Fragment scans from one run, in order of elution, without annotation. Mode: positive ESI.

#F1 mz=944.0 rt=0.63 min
442.5: 224
451.5: 133
702.9: 229
743.8: 229
926.5: 114
929.1: 95
937.1: 162
944.0: 1000
944.2: 90
944.4: 81

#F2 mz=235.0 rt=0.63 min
79.3: 264
150.9: 331
168.3: 282
175.0: 350
178.4: 337
188.9: 301
198.9: 380
208.9: 288
229.4: 301
234.9: 1000

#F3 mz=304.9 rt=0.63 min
105.1: 216
119.6: 225
152.7: 225
197.4: 243
209.9: 349
227.9: 550
242.9: 257
245.9: 381
247.4: 211
263.9: 1000

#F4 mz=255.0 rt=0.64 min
110.1: 236
161.0: 221
180.9: 292
198.9: 704
200.9: 229
202.9: 225
216.9: 360
222.9: 232
234.9: 1000
253.0: 303

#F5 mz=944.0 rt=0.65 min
95.0: 226
498.5: 246
545.9: 161
678.0: 191
719.1: 276
729.2: 216
774.2: 302
940.1: 151
944.0: 1000
944.1: 191

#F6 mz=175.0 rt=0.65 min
52.2: 317
72.5: 274
107.0: 327
134.5: 327
139.0: 567
141.0: 615
157.0: 1000
157.0: 327
159.0: 423
175.0: 539

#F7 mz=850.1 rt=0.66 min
153.0: 175
156.0: 171
234.0: 216
336.8: 167
429.9: 186
503.7: 171
545.0: 216
676.0: 264
808.0: 1000
809.0: 323

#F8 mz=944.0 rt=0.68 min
296.7: 209
325.1: 209
395.5: 253
442.5: 308
498.5: 423
623.2: 335
738.1: 231
892.6: 269
943.8: 264
944.0: 1000

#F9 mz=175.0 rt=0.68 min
48.9: 227
89.0: 271
123.0: 339
125.1: 247
127.0: 231
139.0: 1000
140.0: 390
157.0: 845
159.0: 295
175.0: 777

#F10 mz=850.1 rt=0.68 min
363.9: 174
538.7: 203
544.0: 178
564.0: 178
623.8: 178
783.6: 182
784.0: 216
791.3: 212
808.0: 1000
809.0: 297

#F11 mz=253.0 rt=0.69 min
173.0: 209
180.9: 256
183.9: 365
198.9: 700
208.9: 289
209.0: 220
216.9: 567
234.9: 1000
238.9: 245
253.0: 213

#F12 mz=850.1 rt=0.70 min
231.9: 210
287.9: 187
349.0: 226
362.8: 198
545.0: 280
676.0: 257
696.0: 179
704.8: 179
720.7: 183
808.0: 1000

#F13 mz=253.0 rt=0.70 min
56.7: 170
103.2: 184
121.0: 159
139.0: 157
153.0: 245
198.9: 1000
199.9: 190
216.9: 827
235.0: 929
253.0: 459

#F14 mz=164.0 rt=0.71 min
99.0: 333
100.9: 307
107.0: 294
116.0: 824
116.5: 288
116.9: 458
134.0: 915
143.0: 1000
157.0: 346
164.0: 353

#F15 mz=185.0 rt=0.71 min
107.5: 363
116.9: 495
125.0: 716
125.5: 332
134.0: 1000
135.0: 532
136.0: 374
143.0: 653
145.0: 337
175.0: 321

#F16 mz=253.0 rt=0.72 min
175.0: 138
198.9: 283
200.9: 182
208.9: 163
216.9: 239
217.9: 119
218.9: 193
234.9: 1000
235.9: 122
253.0: 163

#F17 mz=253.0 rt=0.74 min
48.6: 161
139.0: 188
162.0: 159
180.9: 239
181.9: 145
198.9: 1000
208.9: 220
216.9: 306
235.0: 946
253.0: 301

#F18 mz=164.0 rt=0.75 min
75.0: 348
88.9: 473
96.3: 482
107.0: 1000
116.0: 544
118.9: 473
125.0: 411
134.0: 616
134.5: 330
143.0: 491

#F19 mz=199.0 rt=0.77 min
85.5: 252
134.9: 404
139.0: 635
141.0: 317
150.9: 252
156.4: 252
157.0: 669
159.0: 409
175.0: 1000
177.0: 274

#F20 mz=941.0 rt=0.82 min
273.5: 726
443.0: 1000
451.5: 709
469.8: 807
498.5: 709
507.5: 742
524.0: 839
566.0: 693
755.0: 709
902.0: 887

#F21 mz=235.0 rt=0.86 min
134.0: 297
140.4: 260
162.0: 288
168.9: 396
178.9: 340
180.9: 241
198.9: 523
199.9: 429
216.9: 481
234.9: 1000

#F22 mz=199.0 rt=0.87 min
133.5: 209
139.0: 397
141.0: 278
153.0: 202
157.0: 1000
158.0: 202
159.0: 386
175.0: 404
176.0: 238
177.0: 267

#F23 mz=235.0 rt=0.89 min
78.3: 231
159.0: 236
168.9: 375
178.9: 363
189.0: 231
196.9: 262
198.9: 577
216.9: 498
218.9: 240
234.9: 1000

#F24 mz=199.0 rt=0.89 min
104.2: 417
121.0: 667
139.9: 396
141.0: 444
157.0: 889
159.0: 819
175.0: 1000
184.0: 424
191.9: 444
195.0: 486

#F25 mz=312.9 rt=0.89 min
114.6: 293
190.0: 311
258.9: 494
269.9: 305
270.4: 354
276.9: 1000
286.9: 299
292.4: 342
294.9: 713
295.9: 317

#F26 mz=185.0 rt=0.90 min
98.0: 602
98.5: 399
107.0: 709
108.0: 480
116.0: 642
125.0: 683
134.0: 1000
143.0: 905
173.0: 406
177.0: 399

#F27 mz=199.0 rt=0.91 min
116.9: 678
121.0: 618
123.0: 598
134.9: 372
139.0: 1000
141.0: 513
157.0: 623
171.0: 302
175.0: 522
176.0: 377

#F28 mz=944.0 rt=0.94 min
395.5: 155
442.5: 248
480.5: 146
507.5: 133
678.0: 137
686.7: 177
746.7: 133
937.9: 186
944.0: 1000
944.2: 195

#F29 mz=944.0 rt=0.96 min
312.5: 221
395.5: 277
433.9: 177
572.2: 182
588.8: 216
720.7: 173
766.7: 182
788.8: 195
902.0: 234
944.0: 1000

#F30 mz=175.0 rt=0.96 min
114.9: 397
118.9: 508
134.0: 556
139.0: 1000
139.9: 460
143.0: 452
153.0: 492
157.0: 690
158.0: 428
175.0: 754

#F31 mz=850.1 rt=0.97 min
452.0: 160
511.8: 187
597.2: 187
635.9: 156
746.1: 214
793.7: 167
808.0: 1000
809.0: 179
809.1: 179
810.0: 152

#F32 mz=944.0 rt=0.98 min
135.0: 148
442.5: 180
489.5: 148
498.5: 223
618.2: 215
658.9: 168
718.7: 156
794.7: 156
944.0: 1000
944.1: 148

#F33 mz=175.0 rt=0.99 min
107.5: 194
114.6: 187
121.0: 254
130.5: 208
134.0: 194
139.0: 314
143.0: 191
152.9: 191
157.0: 1000
175.0: 399

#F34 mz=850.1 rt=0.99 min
166.3: 240
544.0: 302
564.0: 342
564.1: 240
676.0: 347
676.0: 258
692.7: 244
696.0: 267
808.0: 1000
809.0: 244

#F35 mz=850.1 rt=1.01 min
165.6: 243
235.0: 297
247.9: 232
311.7: 270
390.0: 243
544.0: 286
659.2: 238
696.0: 254
808.0: 1000
809.0: 303

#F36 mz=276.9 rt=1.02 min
134.0: 473
167.9: 496
173.0: 504
180.9: 426
194.9: 729
198.9: 566
216.9: 535
216.9: 636
234.9: 1000
253.0: 465

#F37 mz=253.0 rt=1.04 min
48.8: 179
88.7: 179
121.0: 187
180.9: 262
185.9: 190
198.9: 530
214.9: 184
216.9: 504
235.0: 1000
236.9: 317

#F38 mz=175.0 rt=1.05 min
84.1: 276
109.3: 297
113.5: 292
125.0: 271
134.0: 292
139.0: 443
139.9: 271
157.0: 443
159.0: 281
175.0: 1000

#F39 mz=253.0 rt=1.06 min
121.0: 337
153.0: 253
180.9: 502
198.9: 735
200.9: 454
216.9: 550
234.9: 1000
236.9: 361
252.9: 337
253.0: 394

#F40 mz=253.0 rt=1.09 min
157.0: 88
180.9: 201
198.9: 721
199.9: 122
208.9: 139
216.9: 453
235.0: 1000
235.9: 82
236.9: 68
253.0: 86

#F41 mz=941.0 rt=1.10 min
117.6: 773
418.4: 480
480.6: 573
498.5: 1000
499.0: 573
508.2: 547
510.0: 573
546.2: 640
670.0: 493
720.8: 667

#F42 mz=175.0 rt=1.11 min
107.0: 292
113.6: 278
116.9: 537
120.9: 514
134.0: 287
134.9: 352
139.0: 412
153.0: 333
157.0: 657
175.0: 1000

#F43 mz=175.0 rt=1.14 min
89.5: 515
99.0: 439
107.0: 417
120.9: 477
125.0: 462
127.0: 462
157.0: 599
158.0: 424
171.0: 424
175.0: 1000

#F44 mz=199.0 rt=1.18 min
45.2: 343
121.0: 366
135.9: 349
139.0: 843
157.0: 936
159.0: 424
174.5: 453
175.0: 1000
176.0: 459
177.0: 419

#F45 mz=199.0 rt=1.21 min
60.3: 401
72.2: 340
121.0: 361
139.0: 1000
153.0: 374
156.9: 395
157.0: 946
159.0: 571
175.0: 857
181.1: 415

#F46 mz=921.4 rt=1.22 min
339.9: 184
341.9: 237
453.9: 249
546.0: 367
566.0: 584
567.0: 201
678.0: 1000
679.0: 209
790.0: 810
791.0: 227

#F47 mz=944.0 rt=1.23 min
395.5: 188
406.5: 174
406.9: 165
507.5: 205
752.7: 219
757.5: 152
922.0: 156
941.0: 170
944.0: 1000
944.1: 326

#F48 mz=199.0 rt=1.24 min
56.5: 305
122.9: 370
134.9: 385
139.0: 1000
141.0: 430
157.0: 400
158.0: 290
160.3: 280
168.1: 335
175.0: 480

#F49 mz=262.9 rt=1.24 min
73.0: 420
77.7: 420
182.9: 382
184.1: 427
186.9: 412
198.9: 1000
201.9: 389
202.2: 374
216.9: 405
244.9: 542

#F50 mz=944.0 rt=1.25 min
368.5: 463
433.5: 250
451.5: 431
502.0: 266
681.3: 277
720.0: 266
746.7: 245
902.0: 292
942.0: 234
944.0: 1000

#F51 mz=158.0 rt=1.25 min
54.2: 239
56.0: 272
88.9: 478
100.0: 250
107.0: 211
116.0: 239
125.0: 267
133.8: 278
134.0: 1000
143.0: 233

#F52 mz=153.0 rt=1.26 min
46.8: 337
116.9: 453
118.9: 316
133.0: 411
134.9: 1000
137.9: 421
143.0: 516

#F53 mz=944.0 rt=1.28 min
339.5: 224
348.5: 224
386.5: 250
386.5: 224
442.5: 240
443.0: 240
498.6: 265
507.5: 260
801.9: 281
944.0: 1000

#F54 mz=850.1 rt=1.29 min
149.9: 217
177.0: 195
349.0: 226
396.0: 212
432.0: 230
472.0: 203
676.0: 248
739.6: 195
808.0: 1000
809.0: 257

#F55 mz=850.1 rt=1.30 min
197.0: 169
198.1: 165
339.9: 172
436.9: 169
612.3: 154
621.7: 157
656.0: 232
676.0: 176
721.7: 169
808.0: 1000

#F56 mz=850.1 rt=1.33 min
165.0: 194
165.9: 136
265.8: 176
299.9: 130
330.0: 154
505.8: 130
564.0: 213
571.6: 130
808.0: 1000
809.0: 194

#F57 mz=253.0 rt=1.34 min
176.9: 154
180.9: 228
198.9: 487
199.9: 215
208.9: 197
216.9: 518
217.9: 143
230.9: 154
234.9: 1000
253.0: 213

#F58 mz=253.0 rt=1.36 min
65.4: 155
102.2: 177
128.3: 162
180.9: 242
198.9: 402
216.9: 429
234.9: 1000
236.0: 197
236.9: 194
253.0: 566

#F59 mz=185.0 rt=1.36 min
98.0: 603
103.3: 365
107.0: 801
108.0: 359
116.0: 1000
121.0: 961
125.5: 353
134.0: 603
143.0: 404
143.5: 378

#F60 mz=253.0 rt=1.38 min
90.5: 240
180.9: 388
198.9: 1000
199.9: 376
200.9: 260
208.9: 322
216.9: 492
217.9: 401
234.9: 752
237.0: 446

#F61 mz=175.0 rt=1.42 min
97.9: 192
116.9: 235
120.9: 293
123.0: 281
134.0: 354
139.0: 354
153.0: 250
157.0: 363
159.0: 186
175.0: 1000

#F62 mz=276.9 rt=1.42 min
49.1: 589
88.7: 578
152.9: 855
180.9: 600
195.1: 589
198.9: 745
214.9: 544
235.0: 1000
238.9: 611
269.9: 667

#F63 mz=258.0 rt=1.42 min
134.0: 615
157.0: 385
175.9: 431
190.4: 408
198.9: 1000
227.7: 431
234.9: 777
236.1: 454
248.9: 431
253.0: 431

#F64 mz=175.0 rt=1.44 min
81.8: 250
103.4: 321
107.0: 241
109.0: 255
116.0: 278
139.0: 604
141.0: 260
155.0: 231
157.0: 1000
175.0: 472

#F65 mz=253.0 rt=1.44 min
103.1: 217
126.1: 213
126.5: 199
140.9: 220
180.9: 325
198.9: 518
216.9: 276
218.9: 217
232.9: 234
234.9: 1000

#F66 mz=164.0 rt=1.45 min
65.4: 417
98.0: 429
104.0: 378
107.0: 692
116.0: 429
116.5: 340
125.0: 340
134.0: 1000
138.7: 429
143.5: 410

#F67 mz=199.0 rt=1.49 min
81.2: 265
82.0: 313
121.0: 398
134.9: 460
139.0: 616
140.0: 422
157.0: 1000
159.0: 621
175.0: 919
176.0: 412

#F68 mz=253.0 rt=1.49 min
139.0: 168
146.0: 207
173.9: 174
177.4: 194
180.9: 211
198.9: 1000
216.9: 513
234.9: 944
238.9: 171
252.9: 296

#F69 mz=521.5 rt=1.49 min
51.5: 766
89.0: 828
235.5: 922
248.9: 844
313.5: 812
321.9: 719
330.5: 844
331.0: 734
339.9: 1000
341.2: 734

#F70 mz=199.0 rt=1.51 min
102.5: 226
107.4: 194
121.0: 219
134.9: 208
139.0: 308
141.0: 290
157.0: 491
158.0: 355
159.0: 262
175.0: 1000

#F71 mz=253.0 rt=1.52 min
133.9: 183
159.7: 170
168.9: 226
198.9: 1000
208.9: 294
216.9: 477
217.9: 211
234.9: 523
236.0: 291
253.0: 297

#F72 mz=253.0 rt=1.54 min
73.1: 222
147.3: 226
166.1: 219
168.1: 233
180.9: 296
198.9: 719
216.9: 663
235.0: 1000
235.9: 645
237.0: 263

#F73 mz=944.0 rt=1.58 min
135.0: 243
258.0: 210
473.2: 221
480.5: 343
762.3: 282
773.6: 232
902.0: 254
941.5: 215
944.0: 1000
944.1: 298

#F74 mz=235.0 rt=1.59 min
123.0: 451
158.9: 442
164.0: 549
164.9: 478
166.9: 779
198.9: 965
202.9: 469
210.0: 531
215.0: 487
234.9: 1000

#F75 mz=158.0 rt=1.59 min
88.9: 452
116.0: 516
116.9: 532
116.9: 677
125.0: 645
125.5: 476
134.0: 1000
134.9: 823
136.0: 476
153.0: 702

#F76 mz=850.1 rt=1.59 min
155.0: 252
167.9: 314
230.2: 281
260.0: 229
392.9: 209
545.0: 219
688.8: 205
772.8: 214
808.0: 1000
809.0: 295

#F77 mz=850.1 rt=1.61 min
290.9: 187
431.9: 140
516.0: 165
544.0: 165
564.0: 212
662.8: 156
676.0: 153
808.0: 1000
808.2: 199
809.0: 190

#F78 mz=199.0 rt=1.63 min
46.2: 216
46.7: 247
124.0: 220
139.0: 851
142.0: 212
157.0: 400
159.0: 314
175.0: 1000
192.5: 243
194.9: 306

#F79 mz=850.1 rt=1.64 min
161.0: 232
195.0: 246
341.9: 218
431.9: 299
564.0: 327
576.4: 237
676.0: 213
685.3: 213
808.0: 1000
809.0: 299

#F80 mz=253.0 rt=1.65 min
165.9: 136
180.9: 186
198.9: 518
200.9: 166
208.9: 166
216.9: 328
234.9: 1000
236.0: 241
236.9: 164
253.0: 421

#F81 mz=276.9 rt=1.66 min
134.9: 442
154.9: 229
168.9: 442
189.7: 246
210.9: 288
212.9: 375
216.9: 358
231.1: 242
235.0: 1000
239.0: 250

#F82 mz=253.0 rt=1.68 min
111.7: 295
134.9: 362
140.7: 324
185.0: 267
198.9: 495
216.9: 557
228.9: 291
234.9: 1000
236.0: 819
253.0: 386

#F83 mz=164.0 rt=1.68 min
89.0: 486
107.0: 1000
116.0: 448
116.9: 676
127.9: 476
134.0: 495
135.0: 428
143.0: 438
155.0: 505
157.0: 428

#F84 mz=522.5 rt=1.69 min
154.0: 470
298.9: 427
321.5: 419
329.5: 487
339.5: 1000
346.9: 564
348.5: 453
368.5: 436
377.9: 453
489.8: 496

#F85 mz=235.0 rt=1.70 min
54.8: 421
164.9: 405
168.9: 793
184.9: 413
193.6: 413
195.9: 413
200.9: 1000
210.9: 413
213.0: 438
234.9: 611

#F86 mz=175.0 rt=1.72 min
116.9: 655
120.9: 438
125.0: 298
138.3: 268
138.9: 681
141.0: 387
157.0: 1000
159.0: 345
164.0: 289
175.0: 647

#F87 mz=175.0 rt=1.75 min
104.9: 292
121.0: 640
122.9: 320
134.0: 448
139.0: 264
141.0: 412
143.0: 396
153.0: 276
157.0: 548
175.0: 1000

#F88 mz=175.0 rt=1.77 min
88.2: 216
134.0: 251
136.9: 242
138.7: 238
139.0: 960
152.0: 273
157.0: 1000
158.0: 225
173.0: 291
175.0: 604

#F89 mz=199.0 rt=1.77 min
122.9: 428
125.0: 414
134.9: 519
135.6: 398
139.0: 609
157.0: 1000
159.0: 692
175.0: 631
177.0: 759
189.9: 511

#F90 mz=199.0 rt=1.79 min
122.9: 127
134.9: 136
139.0: 312
141.0: 196
148.9: 153
157.0: 1000
159.0: 146
175.0: 592
176.0: 224
177.0: 155

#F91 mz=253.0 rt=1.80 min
60.4: 273
180.9: 411
195.1: 277
198.9: 1000
208.9: 338
216.9: 537
235.0: 970
236.9: 299
239.9: 268
253.0: 385

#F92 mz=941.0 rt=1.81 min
368.5: 689
386.5: 609
395.5: 712
417.8: 425
424.5: 437
480.5: 759
498.5: 1000
565.9: 471
605.8: 448
758.7: 448

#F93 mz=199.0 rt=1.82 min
65.5: 224
67.5: 194
116.9: 259
139.0: 500
141.0: 398
157.0: 449
159.0: 452
175.0: 1000
176.0: 214
177.0: 449

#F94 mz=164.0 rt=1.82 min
89.0: 660
89.0: 717
98.0: 679
107.0: 528
125.0: 509
125.5: 500
134.0: 887
134.9: 500
143.0: 1000
143.5: 557

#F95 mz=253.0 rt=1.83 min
139.0: 273
140.9: 177
180.9: 314
182.9: 174
195.1: 193
198.9: 1000
216.9: 469
235.0: 857
239.9: 183
253.0: 186

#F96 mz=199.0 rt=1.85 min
121.0: 881
122.9: 506
138.9: 494
140.0: 381
141.0: 569
151.0: 337
157.0: 1000
175.0: 450
177.0: 619
193.0: 337

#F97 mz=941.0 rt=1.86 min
339.5: 656
395.5: 738
424.5: 1000
434.0: 951
472.9: 820
498.5: 606
498.5: 606
500.0: 902
566.0: 623
820.2: 721

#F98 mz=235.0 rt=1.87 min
126.0: 368
138.9: 368
150.9: 489
150.9: 421
180.9: 384
198.9: 391
212.4: 451
217.0: 511
218.9: 474
234.9: 1000

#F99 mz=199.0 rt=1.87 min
97.3: 281
123.0: 260
139.0: 510
140.0: 265
141.0: 643
157.0: 1000
159.0: 275
165.6: 271
175.0: 607
193.0: 275

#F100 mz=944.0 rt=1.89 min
106.0: 216
435.4: 267
659.0: 263
706.0: 216
758.1: 182
793.8: 229
862.8: 174
868.6: 182
944.0: 1000
944.1: 174

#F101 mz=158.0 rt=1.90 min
89.5: 242
107.0: 323
112.0: 277
125.0: 285
128.0: 235
134.0: 1000
134.5: 215
139.0: 277
143.0: 204
153.0: 312

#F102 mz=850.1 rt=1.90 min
176.0: 236
243.9: 218
347.0: 236
349.0: 199
647.7: 213
676.0: 227
808.0: 1000
809.0: 491
809.0: 491
809.1: 204

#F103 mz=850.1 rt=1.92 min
179.0: 190
280.4: 137
323.0: 127
432.0: 150
459.8: 163
557.7: 137
565.0: 163
655.5: 216
676.0: 274
808.0: 1000

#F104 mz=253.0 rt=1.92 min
177.9: 160
179.9: 151
180.9: 240
193.9: 154
198.9: 677
201.0: 177
216.9: 320
229.9: 151
235.0: 1000
252.9: 309

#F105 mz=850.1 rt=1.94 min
176.0: 134
252.0: 146
504.0: 131
664.0: 156
676.0: 137
676.1: 140
679.1: 137
808.0: 1000
809.0: 274
810.0: 134

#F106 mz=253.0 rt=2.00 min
69.8: 182
79.6: 236
101.9: 191
183.9: 251
198.9: 742
199.9: 197
216.9: 433
234.9: 1000
236.9: 276
253.0: 239

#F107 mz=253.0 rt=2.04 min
71.8: 198
173.9: 195
180.9: 318
198.9: 968
208.9: 201
216.9: 1000
234.9: 702
235.9: 212
236.9: 332
253.0: 295

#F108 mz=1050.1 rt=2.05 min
89.9: 306
129.0: 1000
400.9: 243
559.9: 215
860.7: 326
885.9: 222
922.0: 229
1005.9: 229
1008.0: 215
1026.0: 257

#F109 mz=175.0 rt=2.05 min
116.0: 243
120.9: 342
134.0: 369
139.0: 445
139.0: 449
141.0: 373
157.0: 1000
157.0: 285
159.0: 304
175.0: 502

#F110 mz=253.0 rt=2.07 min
116.9: 146
198.9: 481
200.9: 270
204.9: 216
208.9: 246
216.9: 997
218.9: 151
235.0: 1000
253.0: 200
253.0: 184

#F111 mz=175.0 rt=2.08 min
83.4: 228
116.9: 297
120.9: 324
126.0: 224
134.9: 518
139.0: 688
141.0: 344
143.0: 228
157.0: 1000
175.0: 780

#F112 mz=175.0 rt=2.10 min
88.9: 355
116.0: 274
116.9: 293
120.9: 205
122.9: 215
134.0: 303
135.0: 208
139.0: 508
157.0: 997
175.0: 1000

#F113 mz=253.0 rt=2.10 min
127.0: 115
159.1: 122
161.2: 115
181.9: 171
198.9: 372
203.9: 115
216.9: 418
234.9: 1000
236.9: 150
253.0: 164

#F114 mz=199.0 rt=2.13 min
81.7: 261
121.0: 377
122.9: 280
137.8: 280
139.0: 276
157.0: 712
158.0: 237
175.0: 1000
175.0: 237
177.0: 300

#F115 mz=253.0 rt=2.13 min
156.9: 163
157.0: 169
194.6: 163
198.9: 529
199.0: 223
208.9: 214
216.9: 540
234.9: 1000
236.0: 163
253.0: 354

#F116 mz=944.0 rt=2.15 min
431.8: 217
481.0: 206
500.5: 286
545.9: 274
674.7: 223
710.1: 251
723.7: 206
738.7: 292
809.1: 320
944.0: 1000

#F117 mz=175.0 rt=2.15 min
108.1: 364
115.0: 340
116.0: 309
139.0: 710
141.0: 586
154.9: 309
157.0: 376
158.0: 451
159.0: 370
175.0: 1000

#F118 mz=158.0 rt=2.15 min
89.0: 529
89.5: 500
98.0: 490
107.0: 942
125.0: 1000
129.0: 510
134.0: 760
135.0: 500
136.5: 635
144.0: 577

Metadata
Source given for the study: Actinomyces
Acquired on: maXis
Study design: Fractions of extracts from 39 marine-derived actinomycete bacterial strains were analysed by LC-MS for natural product discovery. Solvent blanks are interspersed between samples. No experimental comparison is designed.
Data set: ICBG Stuffs Upload
Keywords: proteomics
